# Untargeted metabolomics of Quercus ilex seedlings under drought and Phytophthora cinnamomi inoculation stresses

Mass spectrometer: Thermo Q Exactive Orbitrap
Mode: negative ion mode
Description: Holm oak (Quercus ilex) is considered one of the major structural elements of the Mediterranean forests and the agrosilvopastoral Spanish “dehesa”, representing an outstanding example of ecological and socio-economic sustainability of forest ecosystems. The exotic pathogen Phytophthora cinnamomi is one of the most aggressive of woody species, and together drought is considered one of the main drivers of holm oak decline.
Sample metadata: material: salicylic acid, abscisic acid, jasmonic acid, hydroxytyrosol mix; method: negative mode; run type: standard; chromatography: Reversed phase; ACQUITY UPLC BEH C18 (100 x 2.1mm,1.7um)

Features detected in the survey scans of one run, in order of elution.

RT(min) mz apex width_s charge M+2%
6.93 433.2078 8.2e4 15 - -
6.93 336.8650 8.1e4 27 - -
6.93 212.9386 8.0e4 24 - -
6.93 280.8473 7.7e4 7 - -
6.95 102.9567 9.1e5 5 - -
6.95 118.9267 7.5e5 39 - -
6.95 243.1236 6.4e5 3 - -
6.95 375.8776 1.6e5 24 - -
6.95 331.8613 1.1e5 31 - -
6.95 246.8942 1.0e5 28 - -
6.95 199.0974 8.6e4 11 - -
6.95 195.0508 8.1e4 9 - -
6.96 113.5575 3.4e5 6 - -
6.96 159.1025 1.3e5 6 - -
6.96 204.8883 1.3e5 102 - -
6.96 113.0048 1.2e5 7 - -
6.96 251.0772 1.1e5 50 - -
6.96 253.9185 1.0e5 28 - -
6.96 266.9042 8.6e4 6 - -
6.97 113.5549 5.7e5 11 - -
6.97 250.8938 1.0e5 43 - -
6.97 224.9126 9.2e4 8 - -
6.97 143.9353 8.7e4 30 - -
6.97 152.0433 8.4e4 7 - -
6.97 326.8566 7.6e4 21 - -
6.99 112.4182 6.3e5 5 - -
6.99 112.9588 1.9e5 11 - -
6.99 423.2025 1.8e5 7 - -
6.99 399.8485 1.4e5 42 - -
6.99 248.9496 1.2e5 16 - -
6.99 228.9636 1.1e5 20 - -
6.99 204.9021 7.8e4 4 - -
7.00 131.0711 1.2e5 97 - -
7.00 332.9218 9.5e4 17 - -
7.00 164.9476 9.1e4 28 - -
7.00 458.8374 8.1e4 17 - -
7.01 173.0454 4.5e5 615 - -
7.01 315.8451 1.4e5 19 - -
7.01 300.8807 1.1e5 72 - -
7.01 588.8466 1.0e5 29 - -
7.01 257.9190 8.8e4 13 - -
7.01 420.8908 8.5e4 16 - -
7.03 207.0662 1.3e5 19 - -
7.03 138.0195 9.9e4 17 - -
7.03 293.8637 9.2e4 21 - -
7.03 340.8629 8.1e4 10 - -
7.03 453.9262 7.9e4 5 - -
7.04 113.5577 3.4e5 4 - -
7.04 113.1532 1.4e5 5 - -
7.04 104.9287 9.7e4 16 - -
7.04 256.9550 9.2e4 30 - -
7.04 352.8535 9.1e4 33 - -
7.06 243.1236 7.4e5 4 - -
7.06 307.8909 1.5e5 33 - -
7.06 146.9659 1.3e5 33 - -
7.06 246.9362 1.2e5 19 - -
7.06 433.8737 1.1e5 29 - -
7.06 185.0819 9.0e4 6 - -
7.07 368.9068 9.4e4 28 - -
7.07 421.8830 7.7e4 7 - -
7.08 464.8540 1.0e5 15 - -
7.08 132.9483 8.3e4 7 - -
7.08 112.9404 7.9e4 6 - -
7.10 112.9459 3.6e5 24 - -
7.10 164.9444 1.2e5 19 - -
7.10 316.8533 1.0e5 13 - -
7.10 115.9961 9.9e4 20 - -
7.10 114.9492 8.1e4 14 - -
7.11 112.4193 8.2e5 15 - -
7.11 113.5563 8.2e5 28 - -
7.11 99.9257 7.3e5 22 1 -
7.11 112.9990 2.2e5 18 - -
7.11 443.8652 1.2e5 87 - -
7.12 268.8776 9.9e4 28 - -
7.12 420.8405 9.1e4 24 - -
7.12 173.0818 8.3e4 28 - -
7.12 400.9089 8.3e4 7 - -
7.12 206.8854 8.2e4 9 - -
7.12 152.0433 7.6e4 11 - -
7.14 102.9567 1.1e6 12 - -
7.14 307.0799 1.7e5 3 - -
7.14 112.9640 1.3e5 8 - -
7.14 371.1345 1.1e5 15 - -
7.14 445.8543 1.0e5 29 - -
7.14 368.9188 1.0e5 27 - -
7.14 464.8786 9.9e4 30 - -
7.14 255.9298 8.9e4 17 - -
7.14 131.9516 8.9e4 15 - -
7.14 446.8546 8.8e4 20 - -
7.14 306.8679 8.8e4 9 - -
7.14 210.9164 8.7e4 3 - -
7.15 169.0142 1.0e6 555 1 -
7.15 439.8882 2.2e5 31 - -
7.15 113.9262 1.6e5 72 - -
7.15 219.0146 1.3e5 94 - -
7.15 236.9082 1.1e5 103 - -
7.15 112.8492 1.0e5 7 - -
7.15 290.9031 9.4e4 5 - -
7.15 156.8948 8.4e4 12 - -
7.15 223.0457 8.1e4 12 - -
7.15 213.9152 8.1e4 6 - -
7.15 314.8822 7.7e4 4 - -
7.15 127.0034 7.7e4 5 - -
7.16 113.0115 1.6e5 34 - -
7.16 159.8937 9.9e4 9 - -
7.18 112.9589 1.4e5 20 - -
7.18 112.9647 1.3e5 28 - -
7.18 112.9400 8.5e4 6 - -
7.18 327.0308 8.3e4 9 - -
7.19 322.8867 1.2e5 29 - -
7.19 215.0328 8.0e4 14 - -
7.19 379.9216 8.0e4 28 - -
7.20 127.0149 9.8e4 18 - -
7.20 112.9542 8.5e4 15 - -
7.20 176.9091 7.6e4 6 - -
7.22 223.0951 2.2e5 3 - -
7.23 91.4605 1.1e5 30 - -
7.25 110.9852 1.3e5 33 - -
7.25 427.8589 9.1e4 15 - -
7.27 113.0046 1.2e5 21 - -
7.27 185.1182 1.0e5 5 - -
7.27 250.8313 9.0e4 25 - -
7.27 127.0399 8.2e4 11 - -
7.29 255.1237 1.1e6 4 - -
7.29 329.0770 9.8e5 4 - -
7.29 481.0678 7.1e5 4 - -
7.29 475.0508 3.6e5 3 - -
7.29 521.9129 2.8e5 6 - -
7.29 543.0382 2.2e5 3 - -
7.29 468.0336 2.0e5 3 - -
7.29 459.0352 1.8e5 3 - -
7.29 305.1061 1.7e5 3 - -
7.29 391.0857 1.6e5 3 - -
7.29 792.8594 1.4e5 13 - -
7.30 407.0635 7.9e5 4 1 -
7.30 307.0951 7.0e5 4 - -
7.30 309.0435 6.8e5 4 - -
7.30 397.0643 6.1e5 4 - -
7.30 656.8846 5.7e5 8 - -
7.30 400.0460 4.0e5 3 - -
7.30 386.0668 3.6e5 3 - -
7.30 465.0518 3.0e5 3 - -
7.30 357.0487 2.6e5 3 - -
7.30 267.0772 2.6e5 3 - -
7.30 323.0984 2.4e5 4 - -
7.30 724.8718 2.4e5 6 - -
7.30 549.0551 2.1e5 3 - -
7.30 116.9326 2.0e5 57 - -
7.30 193.0716 1.8e5 43 - -
7.30 391.0477 1.5e5 3 - -
7.30 425.0361 1.3e5 3 - -
7.30 112.9676 1.3e5 20 - -
7.30 349.0359 1.3e5 4 - -
7.30 333.0498 8.6e4 4 - -
7.31 112.9719 2.7e5 7 - -
7.31 248.9496 1.4e5 8 - -
7.31 167.9970 7.8e4 12 - -
7.33 210.0698 3.1e5 362 1 -
7.33 343.9057 1.2e5 33 - -
7.33 85.0294 8.6e4 14 - -
7.33 237.8973 8.2e4 22 - -
7.34 205.0340 9.1e4 37 - -
7.35 150.9828 1.9e5 145 - -
7.35 112.9592 1.6e5 21 - -
7.35 112.8492 9.5e4 12 - -
7.37 113.0251 6.8e5 5 - -
7.37 132.9482 1.0e5 44 - -
7.37 207.0662 1.0e5 9 - -
7.37 253.9184 9.7e4 72 - -
7.38 184.9522 1.0e5 11 - -
7.38 227.9666 9.2e4 37 - -
7.38 181.0505 8.5e4 5 - -
7.38 113.5456 7.6e4 11 - -
7.39 116.9250 1.5e5 10 - -
7.39 171.0662 1.0e5 25 - -
7.39 212.9790 8.3e4 14 - -
7.39 164.9479 7.8e4 22 - -
7.39 359.8712 7.7e4 13 - -
7.41 113.5565 7.5e5 20 - -
7.41 283.1550 5.5e5 6 - -
7.41 281.1392 2.5e5 3 - -
7.41 445.8542 1.2e5 17 - -
7.41 383.8328 1.0e5 6 - -
7.41 333.9379 9.7e4 21 - -
7.41 501.8621 8.2e4 5 - -
7.41 371.1344 8.0e4 37 - -
7.41 510.8601 7.8e4 8 - -
7.42 112.4187 7.4e5 7 - -
7.42 113.5575 5.5e5 4 - -
7.42 148.9497 9.4e4 94 - -
7.42 153.0919 8.9e4 8 - -
7.42 216.8537 8.7e4 34 - -
7.42 221.0551 7.6e4 7 - -
7.44 99.9257 7.2e5 11 - -
7.44 153.0557 8.4e4 6 - -
7.44 257.9189 7.9e4 13 - -
7.44 162.8933 7.7e4 5 - -
7.45 71.0138 2.3e5 224 - -
7.45 234.9485 8.5e4 25 - -
7.45 114.9493 8.2e4 15 - -
7.46 159.1026 4.3e5 3 - -
7.46 112.8189 1.3e5 5 - -
7.46 131.9515 8.1e4 6 - -
7.48 112.4190 7.0e5 4 - -
7.49 179.9362 9.5e4 26 - -
7.49 316.8536 7.7e4 4 - -
7.50 163.0612 2.8e5 247 - -
7.50 322.8626 8.0e4 8 - -
7.52 118.9267 6.9e5 11 - -
7.52 280.8981 5.5e5 251 - -
7.52 357.9216 2.3e5 73 - -
7.52 464.8542 1.1e5 23 - -
7.52 400.9090 8.3e4 25 - -
7.52 133.9235 8.1e4 4 - -
7.53 102.9567 1.1e6 19 - -
7.53 327.0309 1.0e5 11 - -
7.53 182.9772 9.9e4 30 - -
7.53 172.9412 9.5e4 19 - -
7.53 127.0149 8.6e4 7 - -
7.53 269.1393 8.2e4 15 - -
7.53 318.9520 7.7e4 13 - -
7.54 169.0870 2.9e5 4 - -
7.54 394.8438 1.3e5 126 - -
7.54 268.8776 9.6e4 81 - -
7.54 115.0397 9.6e4 42 - -
7.54 112.8491 9.2e4 15 - -
7.56 112.4189 6.3e5 23 - -
7.56 226.0648 2.4e5 139 - -
7.56 331.8612 1.2e5 23 - -
7.56 535.8233 1.1e5 40 - -
7.56 268.9171 8.6e4 10 - -
7.57 241.9136 8.6e4 24 - -
7.57 246.9599 8.5e4 24 - -
7.57 221.0551 8.3e4 7 - -
7.58 100.9370 1.3e5 14 - -
7.58 111.9976 1.2e5 40 - -
7.58 256.9550 8.8e4 28 - -
7.60 251.0771 1.1e5 64 - -
7.60 138.0276 7.9e4 8 - -
7.61 102.9319 6.9e5 104 - -
7.61 433.2229 2.2e5 3 - -
7.61 433.8740 1.2e5 28 - -
7.62 421.1867 2.7e5 5 - -
7.62 215.0513 1.7e5 5 - -
7.62 110.9849 1.0e5 10 - -
7.62 200.8902 8.8e4 8 - -
7.64 118.9266 7.0e5 7 - -
7.64 173.0818 8.8e4 41 - -
7.64 420.8904 7.7e4 17 - -
7.65 102.9567 1.1e6 11 - -
7.65 100.9369 1.3e5 12 - -
7.65 135.0298 1.2e5 36 - -
7.65 250.8938 1.0e5 10 - -
7.67 99.9256 7.5e5 10 - -
7.67 188.9515 3.3e5 6 - -
7.67 116.9326 1.8e5 33 - -
7.67 112.9659 1.2e5 12 - -
7.67 296.9507 8.7e4 6 - -
7.67 201.1130 8.3e4 10 - -
7.68 190.9485 3.1e5 5 - -
7.68 110.9848 1.2e5 8 - -
7.68 138.0195 9.5e4 35 - -
7.68 104.9287 8.0e4 11 - -
7.68 193.0904 7.9e4 3 - -
7.68 210.9161 7.9e4 4 - -
7.69 91.4605 1.9e5 7 - -
7.69 146.9659 9.2e4 78 - -
7.69 149.9621 8.5e4 8 - -
7.69 148.9388 8.4e4 20 - -
7.69 297.9004 8.3e4 24 - -
7.69 427.8589 8.1e4 24 - -
7.71 458.8620 8.9e4 15 - -
7.71 359.8712 8.0e4 16 - -
7.72 118.9325 2.9e5 342 - -
7.72 255.0726 2.3e5 6 - -
7.72 112.9591 2.0e5 22 - -
7.72 447.9090 9.2e4 18 - -
7.72 223.9510 8.8e4 41 - -
7.73 526.8249 9.9e4 12 - -
7.75 221.0819 2.9e5 6 - -
7.75 378.8674 1.2e5 71 - -
7.75 257.1394 1.2e5 3 - -
7.75 164.9444 1.1e5 33 - -
7.75 336.8650 1.0e5 18 - -
7.75 248.9776 9.7e4 19 - -
7.75 200.8902 8.8e4 11 - -
7.75 314.9379 8.8e4 23 - -
7.76 205.0338 1.1e5 24 - -
7.76 170.9853 8.3e4 6 - -
7.76 162.8933 7.9e4 22 - -
7.77 448.8601 7.7e4 15 - -
7.79 532.8421 1.0e5 23 - -
7.79 297.9004 8.4e4 29 - -
7.79 197.9024 7.9e4 8 - -
7.79 451.2339 7.8e4 5 - -
7.79 102.9486 7.7e4 5 - -
7.80 118.9267 7.2e5 28 - -
7.80 173.1182 2.6e5 5 - -
7.80 327.0310 8.7e4 12 - -
7.80 326.8566 7.9e4 6 - -
7.81 215.1287 6.2e5 4 - -
7.81 176.9091 8.5e4 7 - -
7.83 99.9257 7.7e5 11 - -
7.83 110.9849 9.6e4 11 - -
7.83 164.9985 8.8e4 10 - -
7.83 436.8936 8.6e4 25 - -
7.84 279.1212 4.7e5 3 - -
7.84 185.9160 1.7e5 182 - -
7.84 610.8282 8.9e4 12 - -
7.84 133.9234 8.1e4 9 - -
7.84 182.9213 7.9e4 4 - -
7.84 306.8677 7.7e4 16 - -
7.86 345.1705 3.0e5 3 - -
7.86 290.9031 9.4e4 23 - -
7.86 85.0294 9.2e4 20 - -
7.86 112.9654 8.5e4 15 - -
7.87 100.9369 1.3e5 14 - -
7.87 241.1445 1.3e5 6 - -
7.88 113.0070 9.0e4 11 - -
7.90 199.1339 2.6e5 3 - -
7.90 458.8374 1.1e5 22 - -
7.90 514.8414 9.6e4 4 - -
7.90 113.0165 8.4e4 18 - -
7.90 316.8533 7.9e4 12 - -
7.90 199.9316 7.8e4 14 - -
7.91 112.9984 2.2e5 8 - -
7.91 287.0383 1.7e5 150 - -
7.91 111.0202 9.1e4 62 - -
7.91 131.9515 9.0e4 28 - -
7.92 102.9567 1.1e6 24 - -
7.92 112.4174 4.2e5 10 - -
7.92 678.8152 1.3e5 20 - -
7.92 390.8741 1.2e5 41 - -
7.92 269.1393 1.2e5 9 - -
7.92 510.8602 8.1e4 15 - -
7.92 458.8622 8.0e4 19 - -
7.92 138.0276 7.9e4 4 - -
7.94 304.8746 2.4e5 152 - -
7.94 600.8297 8.7e4 34 - -
7.95 113.5551 4.4e5 6 - -
7.95 113.1539 9.6e4 6 - -
7.95 248.9777 9.1e4 18 - -
7.96 464.8542 1.5e5 24 - -
7.96 478.8476 8.7e4 8 - -
7.96 321.0437 7.8e4 6 - -
7.96 112.9538 7.7e4 9 - -
7.98 289.1058 1.4e5 3 - -
7.98 113.0017 1.0e5 10 - -
7.98 189.0404 9.2e4 72 - -
7.98 215.0328 8.3e4 33 - -
7.99 114.9493 1.1e5 16 - -
7.99 265.9505 7.6e4 13 - -
8.00 253.1445 3.9e5 3 - -
8.00 405.0071 1.4e5 3 - -
8.00 104.9288 9.8e4 24 - -
8.00 115.0398 8.8e4 6 - -
8.00 136.8918 8.5e4 27 - -
8.02 112.9462 3.6e5 15 - -
8.02 102.9486 9.4e4 46 - -
8.03 113.0242 7.1e5 23 - -
8.03 251.1286 1.6e5 3 - -
8.03 278.9373 1.3e5 28 - -
8.03 310.8800 8.9e4 39 - -
8.03 223.9510 8.4e4 17 - -
8.05 113.0117 1.6e5 27 - -
8.05 207.1026 1.5e5 5 - -
8.05 100.9369 1.4e5 13 - -
8.05 135.0298 1.1e5 37 - -
8.05 112.8492 1.1e5 29 - -
8.05 127.0149 1.0e5 46 - -
8.05 207.0662 8.2e4 15 - -
8.05 142.9961 7.9e4 11 - -
8.06 458.8375 1.0e5 20 - -
8.06 343.9057 8.9e4 52 - -
8.06 656.8345 8.9e4 15 - -
8.07 177.0921 2.1e5 3 - -
8.07 275.9547 1.1e5 88 - -
8.07 272.8759 8.5e4 6 - -
8.09 532.8420 1.1e5 16 - -
8.09 132.9817 9.2e4 14 - -
8.09 314.9239 9.0e4 10 - -
8.10 99.9257 8.1e5 18 - -
8.10 145.9416 1.2e5 65 - -
8.10 514.8417 9.7e4 19 - -
8.10 250.8938 9.2e4 41 - -
8.10 115.9961 9.1e4 5 - -
8.10 336.8650 8.6e4 33 - -
8.10 351.9045 8.6e4 47 - -
8.11 354.8515 2.0e5 124 - -
8.11 515.8964 1.1e5 19 - -
8.11 326.8565 8.8e4 12 - -
8.11 436.8937 8.1e4 9 - -
8.13 96.9737 1.8e5 10 - -
8.13 332.9217 1.1e5 51 - -
8.13 445.8541 9.9e4 18 - -
8.13 246.8941 8.4e4 26 - -
8.13 264.9091 8.3e4 12 - -
8.14 113.5565 8.2e5 17 - -
8.14 112.4200 6.4e5 6 - -
8.14 91.4609 1.4e5 11 - -
